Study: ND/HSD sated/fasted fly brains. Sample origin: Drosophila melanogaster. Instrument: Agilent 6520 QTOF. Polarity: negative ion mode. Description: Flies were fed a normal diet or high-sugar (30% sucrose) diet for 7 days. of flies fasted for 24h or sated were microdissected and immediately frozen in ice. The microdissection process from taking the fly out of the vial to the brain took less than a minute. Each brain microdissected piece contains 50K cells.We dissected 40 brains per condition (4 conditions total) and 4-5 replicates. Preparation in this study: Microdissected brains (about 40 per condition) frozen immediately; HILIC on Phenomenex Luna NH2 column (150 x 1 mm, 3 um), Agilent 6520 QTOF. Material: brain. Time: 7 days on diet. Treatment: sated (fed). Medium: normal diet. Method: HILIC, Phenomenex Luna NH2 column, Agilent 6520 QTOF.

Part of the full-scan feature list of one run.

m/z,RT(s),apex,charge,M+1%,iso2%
218.909,1156,1.1e3,-,-,-
426.082,1156,9.8e2,-,-,-
296.919,1157,1.4e3,-,-,-
143.105,1157,8.6e2,-,-,-
155.947,1158,9.7e2,-,-,-
236.887,1159,1.3e3,-,-,-
525.042,1159,1.0e3,-,-,-
218.906,1160,1.1e3,-,-,-
396.865,1160,8.7e2,-,-,-
427.077,1162,7.3e2,-,-,-
352.839,1163,2.1e3,-,-,-
156.930,1164,2.4e3,-,-,-
278.914,1164,1.1e3,-,-,-
310.892,1164,1.0e3,-,-,-
434.867,1164,8.6e2,-,-,-
374.894,1164,8.5e2,-,-,-
196.924,1165,1.1e3,-,-,-
294.888,1165,7.9e2,-,-,-
488.756,1166,7.5e2,-,-,-
214.926,1167,8.6e2,-,-,-
258.921,1168,2.1e3,-,-,-
175.938,1169,1.5e3,-,-,-
233.924,1169,1.0e3,-,-,-
368.809,1169,9.3e2,-,-,-
316.860,1170,7.9e2,-,-,-
338.895,1171,7.4e2,-,-,-
274.895,1172,2.4e3,-,-,-
356.889,1172,2.1e3,-,-,-
253.915,1172,1.4e3,-,-,-
335.896,1172,9.3e2,-,-,-
314.864,1174,2.4e3,-,-,-
308.881,1174,1.6e3,-,-,-
691.978,1174,1.2e3,-,-,-
337.902,1174,8.4e2,-,-,-
150.934,1174,8.2e2,-,-,-
296.921,1175,1.5e3,-,-,-
234.905,1175,1.2e3,-,-,-
329.027,1175,7.4e2,-,-,-
434.866,1176,1.2e3,-,-,-
374.897,1176,9.6e2,-,-,-
143.107,1176,9.0e2,-,-,-
334.864,1177,2.3e3,-,-,-
396.866,1178,1.0e3,-,-,-
390.825,1178,8.7e2,-,-,-
452.873,1179,7.5e2,-,-,-
350.838,1180,2.3e3,-,-,-
310.898,1180,1.6e3,1,34,83
233.923,1180,1.1e3,-,-,-
983.991,1180,7.9e2,-,-,-
426.881,1181,1.2e3,-,-,-
145.097,1181,1.1e3,-,-,-
365.165,1181,1.1e3,1,27,-
116.961,1181,9.8e2,-,-,-
370.866,1181,7.8e2,-,-,-
348.902,1182,2.7e3,-,-,-
330.892,1182,2.4e3,-,-,-
344.978,1182,1.7e3,-,-,-
396.861,1182,1.4e3,-,-,-
210.915,1182,1.1e3,-,-,-
101.025,1182,1.0e3,-,-,-
422.956,1182,9.9e2,-,-,-
337.897,1182,9.3e2,-,-,-
322.044,1182,8.8e2,-,-,-
182.969,1182,7.5e2,-,-,-
288.951,1183,2.4e3,-,-,-
275.089,1183,1.8e3,-,-,-
254.913,1183,1.7e3,-,-,-
502.009,1183,1.5e3,-,-,-
439.053,1183,1.4e3,-,-,-
457.052,1183,1.4e3,-,-,-
294.887,1183,1.0e3,-,-,-
408.871,1183,9.9e2,-,-,-
192.904,1183,9.9e2,-,-,-
350.892,1183,9.5e2,-,-,-
458.048,1183,9.0e2,-,-,-
481.984,1184,2.9e3,1,23,-
384.012,1184,2.6e3,-,-,-
360.073,1184,2.6e3,-,-,-
312.888,1184,2.0e3,-,-,-
503.996,1184,1.7e3,-,-,-
338.892,1184,1.5e3,-,-,-
406.020,1184,1.1e3,-,-,-
399.031,1184,1.0e3,-,-,-
134.048,1184,8.4e2,-,-,-
481.029,1184,7.7e2,-,-,-
664.112,1184,7.3e2,-,-,-
466.011,1185,2.8e3,-,-,-
693.117,1185,2.5e3,-,-,-
368.038,1185,2.3e3,-,-,-
389.050,1185,1.9e3,-,-,-
708.138,1185,1.5e3,-,-,-
784.154,1185,9.5e2,-,-,-
211.000,1186,9.3e2,-,-,-
232.914,1187,1.8e3,-,-,-
112.939,1187,1.5e3,-,-,-
512.083,1187,1.0e3,-,-,-
550.037,1187,8.0e2,-,-,-
78.960,1188,1.3e3,-,-,-
323.030,1189,2.1e3,-,-,-
176.942,1189,1.8e3,-,-,-
